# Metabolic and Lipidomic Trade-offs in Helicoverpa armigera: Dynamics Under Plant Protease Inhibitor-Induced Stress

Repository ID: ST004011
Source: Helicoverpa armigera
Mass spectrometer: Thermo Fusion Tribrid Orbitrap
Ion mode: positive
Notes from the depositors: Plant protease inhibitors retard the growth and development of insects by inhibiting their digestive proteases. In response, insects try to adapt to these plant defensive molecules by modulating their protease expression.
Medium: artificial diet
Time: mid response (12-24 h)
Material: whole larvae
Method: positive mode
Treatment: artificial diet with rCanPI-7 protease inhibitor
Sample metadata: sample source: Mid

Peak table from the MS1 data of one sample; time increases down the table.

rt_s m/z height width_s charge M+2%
46 371.144 1.9e5 11 - -
46 313.139 1.9e5 13 - -
46 405.093 1.4e5 9 - -
46 341.134 9.5e4 9 - -
46 393.201 8.6e4 15 - -
46 373.267 8.4e4 7 - -
46 329.134 7.5e4 11 - -
46 439.278 7.1e4 18 - -
46 433.172 7.0e4 7 - -
46 411.319 6.9e4 9 - -
46 339.118 6.7e4 9 - -
46 568.308 6.6e4 7 - -
46 397.160 6.5e4 11 - -
46 413.155 6.3e4 9 - -
46 265.082 6.3e4 7 - -
46 429.329 6.2e4 7 - -
46 415.170 5.8e4 11 - -
46 359.144 5.7e4 9 - -
46 327.118 5.6e4 15 - -
46 353.134 5.3e4 7 - -
46 362.251 5.2e4 16 - -
46 494.308 5.2e4 9 - -
46 538.277 5.2e4 18 - -
46 257.173 4.7e4 13 - -
46 357.165 4.5e4 7 - -
48 441.293 6.4e5 16 1 -
48 367.137 3.7e5 11 - -
48 474.161 3.4e5 11 1 -
48 385.196 3.0e5 15 1 -
48 395.217 3.0e5 11 1 -
48 381.165 2.3e5 13 - -
48 307.188 1.1e5 20 - -
48 548.295 1.0e5 13 - -
48 464.298 9.0e4 9 - -
48 337.139 8.3e4 13 - -
48 288.179 8.2e4 9 - -
48 285.108 7.6e4 13 - -
48 290.205 7.2e4 16 - -
48 410.228 7.0e4 11 - -
48 399.175 6.9e4 11 - -
48 548.235 6.7e4 11 - -
48 403.171 6.5e4 15 - -
48 330.194 6.2e4 7 - -
48 343.150 5.2e4 9 - -
48 325.139 5.2e4 7 - -
48 349.256 5.0e4 9 - -
48 981.477 5.0e4 7 - -
48 526.275 4.6e4 9 - -
48 471.196 4.5e4 13 - -
48 360.236 4.4e4 11 - -
50 590.282 1.0e6 11 1 -
50 443.238 6.1e5 11 1 -
50 309.204 5.4e5 16 1 -
50 568.321 4.5e5 13 1 -
50 943.521 4.4e5 11 1 20
50 344.210 3.2e5 9 1 -
50 340.155 3.1e5 7 - -
50 328.223 2.6e5 11 - -
50 510.279 2.4e5 11 1 -
50 273.183 1.5e5 16 - -
50 222.028 1.2e5 15 - -
50 387.212 1.0e5 11 - -
50 320.277 9.8e4 11 - -
50 325.199 9.2e4 18 - -
50 342.152 8.3e4 7 - -
50 379.149 7.8e4 15 - -
50 457.217 7.2e4 16 - -
50 413.191 6.0e4 13 - -
50 446.309 5.8e4 9 - -
50 367.207 5.6e4 18 - -
50 293.113 5.1e4 15 - -
50 367.150 4.7e4 13 - -
50 481.324 4.3e4 9 - -
50 385.256 4.2e4 11 - -
52 291.193 5.2e5 16 1 -
52 481.264 3.5e5 13 1 -
52 588.266 3.1e5 15 1 -
52 496.324 3.0e5 11 1 -
52 458.345 2.8e5 11 1 -
52 441.222 2.7e5 13 1 -
52 399.283 2.6e5 13 1 -
52 297.144 2.5e5 9 - -
52 320.216 2.1e5 18 - -
52 462.340 1.8e5 9 - -
52 334.293 1.7e5 7 - -
52 574.308 1.5e5 20 1 -
52 397.196 1.5e5 18 1 -
52 407.157 1.5e5 11 - -
52 327.214 1.4e5 18 - -
52 363.298 1.3e5 13 - -
52 339.155 1.2e5 15 - -
52 401.155 1.0e5 11 - -
52 456.329 1.0e5 9 - -
52 466.172 1.0e5 9 - -
52 512.295 9.5e4 13 - -
52 508.264 9.5e4 15 - -
52 268.223 9.2e4 7 - -
52 269.079 8.8e4 7 - -
52 341.170 8.6e4 13 - -
52 455.201 8.5e4 15 - -
52 427.264 7.9e4 11 - -
52 402.282 7.8e4 16 - -
52 312.249 7.4e4 13 - -
52 550.251 7.2e4 7 - -
52 350.190 7.1e4 18 - -
52 449.146 6.7e4 9 - -
52 347.241 6.5e4 16 - -
52 411.175 6.4e4 13 - -
52 448.324 6.1e4 7 - -
52 385.340 6.1e4 9 - -
52 574.249 6.0e4 7 - -
52 307.129 5.9e4 15 - -
52 327.155 5.4e4 15 - -
52 480.304 5.3e4 7 - -
52 536.259 4.4e4 11 - -
52 437.239 4.2e4 7 - -
54 554.342 1.1e6 11 1 -
54 550.311 9.8e5 13 1 -
54 358.225 5.7e5 9 1 -
54 405.272 3.8e5 13 1 -
54 295.129 3.6e5 11 1 -
54 592.298 3.3e5 9 1 -
54 532.300 3.0e5 11 1 -
54 552.267 2.7e5 11 1 -
54 517.327 2.4e5 11 1 -
54 504.269 1.9e5 9 - -
54 482.291 1.8e5 11 1 -
54 344.241 1.8e5 13 - -
54 395.180 1.7e5 13 - -
54 363.154 1.7e5 16 - -
54 300.324 1.6e5 9 - -
54 510.339 1.4e5 7 - -
54 461.238 1.1e5 13 - -
54 576.324 1.0e5 9 - -
54 474.259 9.4e4 11 - -
54 463.275 8.8e4 15 - -
54 323.160 8.3e4 15 - -
54 309.144 8.2e4 7 - -
54 538.257 8.0e4 9 - -
54 490.253 7.5e4 9 - -
54 372.272 7.3e4 15 - -
54 534.278 7.3e4 13 - -
54 369.222 7.2e4 15 - -
54 570.256 6.7e4 7 - -
54 399.212 6.6e4 11 - -
54 522.316 6.0e4 11 - -
54 424.267 5.6e4 11 - -
54 302.194 5.4e4 9 - -
54 522.283 5.0e4 11 - -
54 393.309 4.9e4 9 - -
54 384.272 4.9e4 11 - -
54 398.287 4.9e4 13 - -
54 411.212 4.9e4 13 - -
54 341.229 4.7e4 15 - -
54 321.144 4.7e4 13 - -
54 311.183 4.6e4 11 - -
54 508.299 4.3e4 7 - -
55 279.230 1.1e6 13 1 -
55 463.254 9.6e5 9 1 -
55 500.301 8.5e5 11 1 -
55 355.243 6.1e5 9 1 -
55 483.340 4.4e5 11 1 -
55 448.303 4.3e5 11 1 -
55 315.251 3.6e5 11 - -
55 430.292 3.2e5 11 1 -
55 441.128 3.1e5 11 1 -
55 536.293 2.9e5 13 - -
55 329.230 2.9e5 16 1 -
55 333.261 2.7e5 11 1 -
55 349.196 2.2e5 15 1 -
55 288.251 2.0e5 18 1 -
55 465.291 1.8e5 13 - -
55 269.113 1.5e5 9 - -
55 464.280 1.4e5 13 - -
55 412.282 1.4e5 7 - -
55 488.295 1.3e5 9 - -
55 393.165 1.2e5 13 - -
55 502.241 1.2e5 9 - -
55 261.220 9.7e4 11 - -
55 941.505 9.1e4 11 - -
55 538.309 8.8e4 11 - -
55 325.175 8.5e4 15 - -
55 467.201 8.0e4 11 - -
55 513.243 7.7e4 11 - -
55 492.314 7.7e4 9 - -
55 501.210 7.3e4 9 - -
55 572.292 7.2e4 9 - -
55 516.305 7.1e4 11 - -
55 289.178 6.8e4 15 - -
55 379.257 6.7e4 11 - -
55 306.262 6.7e4 18 - -
55 266.150 6.5e4 7 - -
55 554.282 6.5e4 9 - -
55 385.160 5.2e4 15 - -
55 301.210 4.7e4 7 - -
55 441.186 4.6e4 15 - -
55 351.155 4.6e4 11 - -
57 293.209 9.5e5 20 1 -
57 311.220 7.5e5 20 - -
57 351.212 6.1e5 15 1 -
